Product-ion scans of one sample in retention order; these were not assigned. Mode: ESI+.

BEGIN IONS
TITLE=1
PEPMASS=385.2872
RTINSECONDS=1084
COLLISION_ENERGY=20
385.2886 999
154.8261 144
241.2332 125
43.0534 120
147.1314 115
264.2651 112
184.0688 93
338.3428 72
308.1169 56
65.4982 24
84.7800 24
166.6834 24
166.7625 24
216.1755 24
242.8248 24
268.3821 24
281.8908 24
311.1608 24
END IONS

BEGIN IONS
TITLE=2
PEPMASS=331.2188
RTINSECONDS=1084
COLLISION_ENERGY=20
42.0327 999
183.0777 867
58.0402 736
58.0255 420
83.0437 237
137.9468 237
276.9751 237
END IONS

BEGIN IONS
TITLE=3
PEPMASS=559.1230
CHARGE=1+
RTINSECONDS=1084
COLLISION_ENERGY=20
559.1237 999
245.1330 255
424.3894 222
557.4324 206
226.0558 177
131.0892 164
250.1763 127
425.2481 127
370.3523 119
557.3925 103
42.9640 37
55.0670 37
103.9852 37
140.0835 37
180.1593 37
226.8344 37
294.7536 37
297.2332 37
END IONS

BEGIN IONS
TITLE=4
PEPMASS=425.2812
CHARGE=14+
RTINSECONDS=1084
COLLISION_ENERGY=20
425.2808 999
57.0688 418
133.0836 289
53.0388 228
408.3644 167
428.2933 129
369.1446 122
427.2990 122
349.3561 114
326.0255 103
341.2090 103
703.7766 38
50.2372 34
72.4829 34
75.9791 34
82.0298 34
89.1444 34
116.0313 34
END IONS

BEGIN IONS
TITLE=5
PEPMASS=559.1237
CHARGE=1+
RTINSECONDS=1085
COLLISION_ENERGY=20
559.1237 999
60.0419 122
490.4463 86
426.3992 82
73.0483 78
423.1666 74
209.0253 66
357.0631 54
372.0940 52
557.3436 42
267.0179 36
64.0913 18
66.0795 18
107.9327 18
150.0008 18
157.9416 18
248.7334 18
251.1188 18
END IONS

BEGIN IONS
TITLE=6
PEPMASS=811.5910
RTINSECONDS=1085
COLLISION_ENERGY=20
184.0707 999
809.5757 285
811.5894 199
146.9798 119
627.5184 72
604.5286 65
780.5378 59
782.5454 45
628.5292 44
625.5042 40
597.4789 33
809.6357 33
71.0713 30
605.5388 30
750.5687 30
124.9969 26
602.5121 26
369.3443 26
END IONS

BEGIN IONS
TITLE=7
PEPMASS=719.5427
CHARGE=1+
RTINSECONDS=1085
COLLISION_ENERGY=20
719.5446 999
717.5412 607
353.2254 570
351.2080 414
352.2140 328
184.0705 218
349.2307 178
335.2146 175
349.1967 175
701.4138 156
350.2029 147
159.1168 144
59.0590 138
406.3085 132
109.0988 129
225.1056 123
333.1985 123
481.3600 123
END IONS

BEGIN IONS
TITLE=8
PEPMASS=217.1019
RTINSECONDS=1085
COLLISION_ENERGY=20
80.9475 999
43.9941 204
85.0610 204
143.8589 204
166.1846 204
202.8435 204
END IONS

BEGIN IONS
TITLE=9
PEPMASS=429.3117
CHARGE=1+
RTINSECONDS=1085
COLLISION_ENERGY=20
429.3121 999
45.0332 185
159.0064 145
319.1913 101
121.9562 30
175.8522 30
204.9981 30
235.0506 30
344.9402 30
345.3724 30
391.9126 30
END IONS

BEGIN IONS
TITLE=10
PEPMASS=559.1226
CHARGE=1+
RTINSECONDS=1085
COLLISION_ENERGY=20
559.1220 999
557.4292 165
191.0703 138
501.0042 54
68.8967 24
184.1473 24
251.9214 24
363.3779 24
363.8754 24
426.7890 24
455.1365 24
462.4621 24
492.0983 24
END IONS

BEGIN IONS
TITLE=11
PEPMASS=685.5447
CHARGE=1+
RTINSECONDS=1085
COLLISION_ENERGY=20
685.5462 999
317.2037 727
184.0724 276
318.2094 188
683.4332 150
319.2182 147
121.0985 120
683.5354 109
683.5062 91
347.1714 84
135.0035 70
617.4931 63
265.9599 59
319.2458 48
369.3489 48
315.1880 45
557.4172 45
317.1683 43
END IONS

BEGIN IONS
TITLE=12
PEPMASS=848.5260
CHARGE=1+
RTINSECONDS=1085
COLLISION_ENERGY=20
146.9791 999
780.5372 663
848.5305 612
781.5504 514
406.3217 294
782.5629 280
86.0949 275
184.0694 266
597.4810 266
667.5168 261
846.5402 252
147.0431 238
220.0357 229
721.4745 229
809.5715 210
119.0813 201
817.1509 201
846.8271 201
END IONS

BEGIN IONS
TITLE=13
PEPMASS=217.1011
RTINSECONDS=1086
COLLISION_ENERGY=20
217.1005 999
107.9850 264
155.7999 264
183.1334 264
190.9183 264
END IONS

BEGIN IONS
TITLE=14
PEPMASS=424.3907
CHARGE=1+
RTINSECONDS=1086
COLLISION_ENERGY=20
424.3924 999
180.1738 290
75.0245 272
116.0486 170
119.0800 170
46.0633 152
355.2533 129
332.3904 120
100.0987 41
108.8851 41
122.8605 41
193.1093 41
213.9673 41
355.2031 41
382.3140 41
388.2620 41
398.0506 41
END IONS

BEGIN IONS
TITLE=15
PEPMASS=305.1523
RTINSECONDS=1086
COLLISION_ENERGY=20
305.1522 999
44.3040 151
58.0658 151
212.2371 137
40.3611 32
57.3600 32
60.5089 32
64.2953 32
78.0230 32
80.6661 32
91.5224 32
96.7433 32
115.7572 32
196.2188 32
229.8126 32
245.4500 32
END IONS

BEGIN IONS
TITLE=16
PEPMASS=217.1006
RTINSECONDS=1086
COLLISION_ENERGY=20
145.0851 999
45.9055 170
105.1424 170
110.0461 170
119.0542 170
182.0588 170
210.0654 170
END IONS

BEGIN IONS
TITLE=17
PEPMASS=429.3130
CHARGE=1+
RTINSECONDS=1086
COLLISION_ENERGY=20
429.3119 999
281.1082 133
136.0462 127
157.0851 127
313.2686 116
212.1371 96
325.3055 82
179.0524 75
70.9813 31
99.9478 31
125.8646 31
198.1964 31
216.0715 31
END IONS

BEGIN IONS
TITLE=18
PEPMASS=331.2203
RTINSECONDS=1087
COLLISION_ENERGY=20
331.2214 999
58.0643 386
240.2611 243
92.0558 190
61.9825 48
108.8884 48
133.8300 48
146.8300 48
154.0314 48
185.8146 48
190.1546 48
223.2459 48
279.9362 48
303.2929 48
END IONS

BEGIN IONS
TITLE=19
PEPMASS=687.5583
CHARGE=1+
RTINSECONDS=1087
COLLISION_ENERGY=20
687.5593 999
685.5453 695
317.2046 488
319.2229 146
184.0728 91
161.1318 79
184.0826 71
318.2062 69
317.2235 61
685.5778 61
433.2808 59
320.2275 57
413.3114 53
619.5135 49
641.7203 28
127.9771 18
129.9135 18
269.1860 18
END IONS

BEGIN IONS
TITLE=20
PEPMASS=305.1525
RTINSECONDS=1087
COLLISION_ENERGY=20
305.1545 999
58.0693 380
91.0525 250
63.0225 168
212.2280 168
173.0782 149
127.0722 138
80.0473 130
85.9912 34
92.1007 34
119.9855 34
206.9471 34
END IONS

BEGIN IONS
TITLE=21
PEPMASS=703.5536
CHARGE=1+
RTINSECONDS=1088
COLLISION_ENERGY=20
703.5544 999
335.2159 607
184.0717 206
701.5378 204
336.2169 167
333.1999 111
317.2026 41
370.3501 39
429.2374 26
243.1192 25
232.1291 23
124.9989 22
314.2961 22
185.0761 21
688.5165 21
339.0972 20
84.0884 18
334.2122 18
END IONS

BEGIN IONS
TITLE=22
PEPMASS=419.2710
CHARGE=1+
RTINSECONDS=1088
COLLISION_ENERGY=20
419.2707 999
83.0090 65
361.1795 44
45.0364 35
171.0607 35
41.0442 31
285.1805 30
333.1615 30
335.1672 26
337.1786 25
213.9540 22
57.0676 19
261.1289 17
374.2993 15
198.9295 8
237.0307 8
260.1247 8
279.3474 8
END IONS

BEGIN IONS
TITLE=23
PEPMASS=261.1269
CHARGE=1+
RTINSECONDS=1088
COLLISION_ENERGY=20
261.1266 999
135.0967 131
112.7367 45
67.3427 34
97.6855 34
109.1904 34
133.6119 34
165.2902 34
170.4216 34
END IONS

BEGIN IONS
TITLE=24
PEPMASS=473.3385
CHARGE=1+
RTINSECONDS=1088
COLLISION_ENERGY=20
473.3366 999
119.1606 32
127.1144 32
153.8598 32
294.2573 32
312.2041 32
317.3181 32
340.0826 32
END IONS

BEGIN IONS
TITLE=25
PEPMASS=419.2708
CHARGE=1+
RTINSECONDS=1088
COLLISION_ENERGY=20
419.2705 999
393.2083 43
85.0390 33
127.0344 32
59.0666 30
149.0241 28
62.8891 7
113.9549 7
140.9629 7
182.8783 7
218.9644 7
259.9625 7
311.8682 7
414.2037 7
END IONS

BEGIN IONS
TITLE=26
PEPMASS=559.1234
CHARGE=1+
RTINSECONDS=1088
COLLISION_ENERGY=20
559.1243 999
421.4969 37
364.1605 33
123.1150 31
200.0594 30
60.0438 28
194.1876 24
224.0587 22
375.1051 20
540.1009 7
47.0714 6
199.9706 6
229.1888 6
230.0414 6
231.0341 6
254.0564 6
265.2602 6
270.7562 6
END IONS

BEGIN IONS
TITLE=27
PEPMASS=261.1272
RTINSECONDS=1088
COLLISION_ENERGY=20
261.1278 999
145.0472 126
55.0530 23
116.0347 23
177.9930 23
185.7889 23
END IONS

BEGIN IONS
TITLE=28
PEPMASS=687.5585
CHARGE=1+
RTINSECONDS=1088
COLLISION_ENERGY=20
687.5604 999
685.5397 857
184.0700 496
317.2037 466
370.3460 248
318.2113 231
121.0970 133
163.1369 108
319.2187 108
105.0668 103
137.1306 98
147.1141 98
135.1165 93
69.0694 91
189.1611 91
301.2140 79
193.1903 71
685.5990 66
END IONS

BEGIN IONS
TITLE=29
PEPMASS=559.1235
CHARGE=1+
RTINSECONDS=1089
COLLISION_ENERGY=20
559.1247 999
114.0657 50
207.0264 30
299.0589 29
158.1353 27
224.0609 24
275.1985 23
287.0981 22
501.3721 14
543.5917 9
76.0133 7
82.0811 7
127.8615 7
139.8641 7
147.8334 7
204.2607 7
299.7069 7
330.0707 7
END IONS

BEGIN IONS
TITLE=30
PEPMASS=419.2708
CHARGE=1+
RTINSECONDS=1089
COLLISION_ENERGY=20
419.2716 999
43.0537 49
45.0429 46
403.3608 34
57.0673 32
112.0498 32
159.0262 31
333.1612 29
171.1338 27
174.1082 25
124.1162 7
148.9707 7
230.1940 7
260.2413 7
278.9483 7
356.4068 7
415.8911 7
END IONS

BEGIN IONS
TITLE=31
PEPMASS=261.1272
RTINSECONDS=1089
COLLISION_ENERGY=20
261.1263 999
166.1216 457
53.0562 63
124.8510 63
145.8603 63
160.2094 63
194.2292 63
251.7568 63
END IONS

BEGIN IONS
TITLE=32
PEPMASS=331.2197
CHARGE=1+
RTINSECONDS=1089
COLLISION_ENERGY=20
43.0536 999
40.9643 699
331.2171 559
109.0033 180
226.0350 180
238.2179 180
279.9362 180
END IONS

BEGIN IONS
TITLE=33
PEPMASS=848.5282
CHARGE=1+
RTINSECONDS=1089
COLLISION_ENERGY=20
780.5403 999
848.5279 650
665.5073 484
597.4746 345
782.5583 260
781.5468 255
575.4990 246
609.3961 229
667.5188 229
601.4988 220
723.4809 206
666.5020 184
783.5588 184
665.5412 179
124.9989 170
767.5872 170
811.5804 166
598.4797 157
END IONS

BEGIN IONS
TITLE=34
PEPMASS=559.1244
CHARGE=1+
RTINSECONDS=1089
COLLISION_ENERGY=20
559.1232 999
43.0184 30
208.0267 21
298.2692 20
212.2283 19
267.0190 15
335.1642 15
342.2568 14
499.0394 14
207.0324 12
270.9887 10
442.4015 8
END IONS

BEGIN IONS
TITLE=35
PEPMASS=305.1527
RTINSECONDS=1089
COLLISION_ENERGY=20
305.1519 999
212.2362 332
58.0632 236
53.0377 95
94.5592 87
261.5194 46
52.7544 41
47.7011 37
56.8114 37
68.0047 37
111.6878 37
141.0114 37
147.5011 37
176.9084 37
186.4966 37
223.1708 37
235.9768 37
293.2444 37
END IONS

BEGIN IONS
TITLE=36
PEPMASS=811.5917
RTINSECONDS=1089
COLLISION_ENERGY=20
184.0708 999
809.5741 382
811.5915 170
124.9985 159
146.9803 118
604.5327 110
626.5110 106
185.0727 89
809.6407 70
781.5443 50
786.5897 50
626.5798 49
627.5165 47
750.4975 42
625.5046 41
369.3474 41
603.5275 38
466.2341 38
END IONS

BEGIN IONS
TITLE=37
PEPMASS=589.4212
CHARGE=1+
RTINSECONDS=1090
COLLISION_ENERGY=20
589.4202 999
256.2306 103
386.1744 97
450.8041 87
311.3155 83
255.1517 78
480.3145 74
230.2436 39
53.9299 19
187.1367 19
189.8600 19
197.0254 19
431.7061 19
547.7935 19
561.7050 19
END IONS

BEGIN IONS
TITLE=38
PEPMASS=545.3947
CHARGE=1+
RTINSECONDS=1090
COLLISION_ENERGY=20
545.3965 999
61.0491 74
450.0341 55
404.2302 44
349.1802 43
488.2393 43
403.2253 39
348.1651 38
253.0998 28
134.8210 14
162.2050 14
183.8957 14
197.7718 14
230.1511 14
300.3222 14
382.0436 14
456.2840 14
467.9675 14
END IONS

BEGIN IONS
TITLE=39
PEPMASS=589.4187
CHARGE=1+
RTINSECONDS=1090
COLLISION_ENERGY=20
589.4194 999
57.0686 86
135.1154 59
191.0241 44
547.8787 40
379.2813 39
284.2889 37
427.2760 37
265.0413 23
95.1085 11
138.9288 11
248.0201 11
289.1356 11
300.2568 11
312.0264 11
371.2095 11
388.3611 11
416.0963 11
END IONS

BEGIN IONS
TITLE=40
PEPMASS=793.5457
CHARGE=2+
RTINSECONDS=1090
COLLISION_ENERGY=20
806.5601 999
780.5413 818
184.0698 505
796.5142 464
146.9797 445
809.5742 443
807.5618 350
575.4911 329
781.5488 271
623.4883 246
782.5363 225
597.4761 216
796.5653 190
721.4679 181
625.5097 179
832.5662 174
784.5628 169
43.0534 165
END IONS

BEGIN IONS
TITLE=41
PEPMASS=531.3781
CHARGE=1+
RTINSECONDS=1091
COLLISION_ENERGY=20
531.3809 999
400.2272 77
233.1894 52
485.3466 33
58.0716 30
278.1506 28
83.0666 13
86.0729 13
157.8034 13
163.0388 13
211.7819 13
231.8758 13
235.0458 13
238.8344 13
267.0448 13
290.7253 13
292.1769 13
325.6596 13
END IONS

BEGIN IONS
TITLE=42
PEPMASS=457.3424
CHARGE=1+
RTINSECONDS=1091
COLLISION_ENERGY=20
457.3439 999
183.0202 184
69.0675 166
315.1712 162
291.2264 151
226.1651 115
438.3672 108
316.1755 65
54.8945 32
57.9926 32
78.0535 32
230.7834 32
280.2097 32
321.7177 32
335.7603 32
381.8439 32
446.1414 32
450.0207 32
END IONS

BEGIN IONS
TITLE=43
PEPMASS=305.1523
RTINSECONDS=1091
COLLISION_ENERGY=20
305.1531 999
57.0690 154
62.9785 154
212.2309 126
71.8766 32
94.8848 32
115.8587 32
120.8513 32
124.9634 32
159.0081 32
191.8925 32
199.0781 32
END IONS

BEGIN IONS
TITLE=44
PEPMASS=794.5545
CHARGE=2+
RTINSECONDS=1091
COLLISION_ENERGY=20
780.5411 999
146.9799 835
184.0718 661
808.5726 552
781.5458 422
782.5552 380
806.5588 380
796.5166 289
809.5712 245
597.4778 204
575.4952 191
162.9520 177
86.0952 154
809.6434 152
623.4857 143
786.5897 135
796.5649 135
577.5194 133
END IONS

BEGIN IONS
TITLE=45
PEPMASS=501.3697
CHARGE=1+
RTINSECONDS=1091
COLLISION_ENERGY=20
501.3687 999
59.0637 83
359.2097 59
271.1492 57
464.3329 57
457.3854 51
349.1390 35
499.7619 18
64.9802 14
109.1214 14
118.1026 14
124.0970 14
298.1688 14
386.6780 14
451.9232 14
END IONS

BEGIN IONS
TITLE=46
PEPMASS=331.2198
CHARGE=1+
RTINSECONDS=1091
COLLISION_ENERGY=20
331.2184 999
67.0533 784
126.1610 69
142.9817 69
211.0004 69
211.2379 69
212.9959 69
226.9433 69
241.1817 69
264.2781 69
275.0768 69
282.9579 69
318.2595 69
329.6825 69
END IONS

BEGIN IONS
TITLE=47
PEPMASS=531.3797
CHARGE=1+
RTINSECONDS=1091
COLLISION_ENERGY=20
531.3792 999
199.0958 37
403.2285 29
506.4437 21
503.9025 14
44.0504 13
49.9680 13
50.0502 13
90.0488 13
121.0726 13
251.0590 13
311.1386 13
349.1742 13
372.1519 13
376.9915 13
383.8152 13
394.3496 13
407.1170 13
END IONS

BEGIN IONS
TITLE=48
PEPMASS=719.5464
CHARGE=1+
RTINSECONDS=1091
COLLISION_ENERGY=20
719.5424 999
351.2094 678
349.1952 308
717.5323 280
184.0706 212
717.5751 171
350.1927 169
350.2350 139
353.2252 139
711.4202 120
369.3674 103
335.2126 98
533.3371 98
145.1211 90
602.5242 90
185.0697 84
351.2837 82
539.4242 82
END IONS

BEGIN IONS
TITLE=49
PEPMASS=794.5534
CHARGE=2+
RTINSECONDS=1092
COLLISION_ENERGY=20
780.5402 999
146.9794 948
184.0715 852
806.5544 482
782.5488 422
597.4762 317
781.5492 282
808.5662 279
809.5743 267
783.5611 257
807.5592 234
794.5509 233
796.5148 204
623.4968 195
575.5021 178
86.0960 147
721.4705 133
810.5848 121
END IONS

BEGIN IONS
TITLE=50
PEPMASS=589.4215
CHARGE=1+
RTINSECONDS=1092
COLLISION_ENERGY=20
589.4192 999
45.0314 81
149.0920 76
573.4290 60
110.0329 16
121.1037 16
289.0822 16
292.8731 16
296.7349 16
304.1037 16
325.0642 16
406.8887 16
410.0398 16
506.3981 16
543.2195 16
546.6684 16
563.0169 16
567.0818 16
END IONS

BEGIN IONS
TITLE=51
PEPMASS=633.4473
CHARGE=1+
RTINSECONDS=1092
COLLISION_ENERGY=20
633.4457 999
269.2767 81
71.0936 74
467.1006 71
310.3070 66
561.3245 51
441.3136 47
613.5934 35
631.5582 32
268.2934 21
422.2420 19
264.2640 15
98.0836 13
177.0715 13
200.8962 13
208.1607 13
261.9123 13
327.9497 13
END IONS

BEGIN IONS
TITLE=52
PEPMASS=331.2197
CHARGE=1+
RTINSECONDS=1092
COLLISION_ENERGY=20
331.2188 999
43.0544 248
246.1078 143
303.1064 134
214.1277 126
319.7420 63
46.9831 38
72.0193 38
88.9427 38
97.0310 38
184.1985 38
212.1572 38
213.0693 38
215.8983 38
266.7367 38
289.1035 38
315.0153 38
END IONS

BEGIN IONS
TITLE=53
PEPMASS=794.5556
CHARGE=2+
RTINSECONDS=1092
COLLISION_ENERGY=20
184.0722 999
146.9798 977
780.5460 946
806.5535 818
808.5717 502
807.5599 418
782.5443 376
623.4902 290
86.0948 263
781.5469 250
599.4844 217
749.5028 197
783.5632 177
796.5102 172
809.5821 172
784.5670 153
369.3479 144
797.5189 144
END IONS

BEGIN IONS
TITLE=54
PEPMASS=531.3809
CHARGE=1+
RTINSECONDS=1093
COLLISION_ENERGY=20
531.3796 999
337.1763 70
464.3849 56
289.0078 45
58.0655 42
124.1149 37
475.1956 34
529.3792 25
84.8639 12
159.9211 12
200.0750 12
217.8727 12
267.7851 12
290.7440 12
294.6996 12
310.0915 12
332.7890 12
344.2634 12
END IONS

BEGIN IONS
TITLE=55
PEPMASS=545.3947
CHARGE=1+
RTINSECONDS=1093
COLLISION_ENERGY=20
545.3961 999
532.7504 45
465.2552 40
247.2044 31
96.0427 13
160.9144 13
184.9886 13
267.7028 13
354.3712 13
532.6409 13
END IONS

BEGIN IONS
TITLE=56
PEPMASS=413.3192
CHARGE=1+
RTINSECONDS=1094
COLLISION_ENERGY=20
413.3180 999
57.0691 153
301.1360 70
59.9895 68
159.0891 64
40.9602 61
88.0216 55
396.3523 55
133.0425 54
73.9352 13
80.9402 13
125.1462 13
237.9026 13
265.8339 13
272.3257 13
287.7369 13
END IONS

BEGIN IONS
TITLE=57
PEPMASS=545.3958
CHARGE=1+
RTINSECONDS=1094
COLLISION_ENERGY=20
545.3969 999
60.0441 61
455.3653 52
349.1743 47
175.1300 41
79.0817 12
151.1155 12
174.8158 12
289.0127 12
320.1916 12
366.3561 12
405.6816 12
421.9712 12
END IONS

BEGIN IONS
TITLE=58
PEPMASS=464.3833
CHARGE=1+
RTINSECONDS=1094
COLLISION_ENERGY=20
464.3825 999
331.1675 16
132.1011 14
52.9992 14
378.1956 13
331.9864 12
425.2972 10
397.2914 9
383.4151 9
207.1209 7
308.2460 7
282.1335 6
377.1873 6
279.1373 5
END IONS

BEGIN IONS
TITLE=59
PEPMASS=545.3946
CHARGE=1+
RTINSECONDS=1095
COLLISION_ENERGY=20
545.3961 999
60.0439 97
543.4027 45
403.2284 36
415.2474 31
486.3466 24
115.8611 19
488.4422 14
51.0672 11
92.0645 11
97.8969 11
114.0254 11
114.0623 11
195.7963 11
289.9754 11
335.3285 11
386.8418 11
467.9879 11
END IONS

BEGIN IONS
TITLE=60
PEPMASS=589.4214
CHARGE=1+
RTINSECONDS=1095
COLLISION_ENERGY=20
589.4204 999
148.9226 61
310.3056 49
336.2505 39
573.3983 37
587.4115 33
385.1962 30
249.2123 26
285.2363 26
223.0912 22
393.2047 22
544.1288 22
573.4279 20
587.2580 11
283.2555 9
222.1904 7
228.0623 7
304.8058 7
END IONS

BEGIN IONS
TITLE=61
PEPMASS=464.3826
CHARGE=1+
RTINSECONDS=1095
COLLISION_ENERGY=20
464.3821 999
156.9754 17
165.0598 15
229.1101 13
301.0689 12
248.0269 12
125.0532 12
148.9244 11
40.9594 8
367.1896 8
311.1216 8
59.0480 6
133.0821 5
END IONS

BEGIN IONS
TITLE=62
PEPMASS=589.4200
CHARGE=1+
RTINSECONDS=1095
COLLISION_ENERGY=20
589.4212 999
57.0690 47
403.2290 38
523.3125 33
529.3743 30
393.2003 20
291.2321 19
59.9235 9
64.9422 9
85.0610 9
86.9265 9
90.9969 9
105.9563 9
151.0498 9
163.2074 9
187.8082 9
192.0144 9
214.9409 9
END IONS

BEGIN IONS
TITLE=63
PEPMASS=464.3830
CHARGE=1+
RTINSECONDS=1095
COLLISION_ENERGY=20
464.3830 999
127.0350 21
40.9612 10
45.0313 9
81.0688 7
242.0667 7
205.1804 7
432.7286 7
309.1476 6
391.1974 6
46.0652 5
END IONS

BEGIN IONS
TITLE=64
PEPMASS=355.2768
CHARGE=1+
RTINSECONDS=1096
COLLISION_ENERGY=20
355.2761 999
46.0642 387
61.0385 250
109.0998 222
173.0575 134
171.0398 113
241.2545 91
60.0148 32
169.9213 32
279.7679 32
288.1823 32
END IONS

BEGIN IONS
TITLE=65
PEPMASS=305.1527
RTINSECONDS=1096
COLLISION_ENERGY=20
305.1539 999
91.0525 335
212.2347 274
59.0697 258
160.0484 258
58.0628 104
41.0651 49
48.1909 49
59.4281 49
63.9203 49
83.0666 49
84.9682 49
116.6858 49
162.6377 49
228.0623 49
285.4991 49
289.0822 49
END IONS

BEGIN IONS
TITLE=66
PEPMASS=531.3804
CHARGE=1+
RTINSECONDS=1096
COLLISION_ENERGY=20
531.3788 999
469.3932 96
268.1767 70
453.2936 58
464.3829 45
419.3185 31
453.9912 26
60.9401 14
93.9654 14
98.8791 14
143.9456 14
179.8936 14
189.1633 14
251.1786 14
264.0023 14
273.0836 14
306.3003 14
317.3741 14
END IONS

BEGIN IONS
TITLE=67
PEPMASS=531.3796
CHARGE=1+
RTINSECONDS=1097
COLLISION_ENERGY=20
531.3792 999
424.1733 53
349.1859 46
254.1443 41
63.0887 11
106.1472 11
178.0307 11
240.7865 11
247.0705 11
326.0454 11
388.0391 11
389.9238 11
418.8709 11
421.9389 11
469.8189 11
470.2619 11
507.0420 11
507.5518 11
END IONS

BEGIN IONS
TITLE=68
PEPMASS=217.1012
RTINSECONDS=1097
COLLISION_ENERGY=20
201.1101 999
63.0238 899
95.9257 899
184.9202 899
END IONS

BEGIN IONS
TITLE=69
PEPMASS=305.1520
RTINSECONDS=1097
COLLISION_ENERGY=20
305.1520 999
58.0648 715
91.0532 524
130.9562 231
43.0527 222
212.2330 195
289.2209 191
40.2813 40
59.9333 40
64.9296 40
71.6796 40
86.9265 40
95.7257 40
105.2843 40
130.3725 40
144.1380 40
158.2578 40
176.9335 40
END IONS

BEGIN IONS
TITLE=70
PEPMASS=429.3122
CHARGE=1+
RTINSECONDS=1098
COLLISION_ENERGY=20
429.3134 999
165.0878 331
210.0887 319
243.0670 245
275.1501 245
341.0055 245
343.2116 245
267.0631 208
319.1608 184
311.2942 159
327.3129 141
340.2239 141
320.1901 104
52.9372 55
85.9446 55
155.0435 55
224.0733 55
229.8936 55
END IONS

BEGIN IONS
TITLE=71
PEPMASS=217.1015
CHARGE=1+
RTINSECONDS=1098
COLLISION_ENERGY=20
181.1036 999
42.2990 375
98.8978 375
116.3176 375
147.7914 375
149.7198 375
184.5741 375
196.9945 375
END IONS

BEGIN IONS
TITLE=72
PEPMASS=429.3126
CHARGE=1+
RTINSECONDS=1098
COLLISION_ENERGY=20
429.3133 999
46.0642 342
126.0003 155
158.9094 146
210.0967 127
341.1646 95
243.0722 89
193.8482 29
231.0341 29
326.2611 29
336.0196 29
351.9640 29
383.3781 29
425.3389 29
END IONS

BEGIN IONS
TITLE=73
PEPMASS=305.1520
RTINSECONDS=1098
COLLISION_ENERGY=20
305.1536 999
58.0635 472
91.0554 346
213.2361 346
186.2777 252
212.2361 149
43.4330 71
59.3022 71
67.1880 71
72.6409 71
75.6397 71
82.2093 71
84.6903 71
97.8129 71
101.5855 71
110.1286 71
154.3085 71
189.1352 71
END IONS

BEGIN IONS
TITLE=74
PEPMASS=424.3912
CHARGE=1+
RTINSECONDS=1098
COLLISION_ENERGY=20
424.3912 999
43.0527 166
385.0626 105
238.8993 102
257.2458 91
415.7165 55
57.0391 26
76.0257 26
96.1136 26
113.0741 26
219.2622 26
285.7939 26
335.7776 26
346.3253 26
351.2625 26
366.8316 26
368.7154 26
417.2320 26
END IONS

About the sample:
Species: Homo sapiens
MS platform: Bruker TIMS tof MS
Material: urine
Extract: FASP filtrate
Sample: factor: Metabolite peak Area; sample source: Urine
Dataset: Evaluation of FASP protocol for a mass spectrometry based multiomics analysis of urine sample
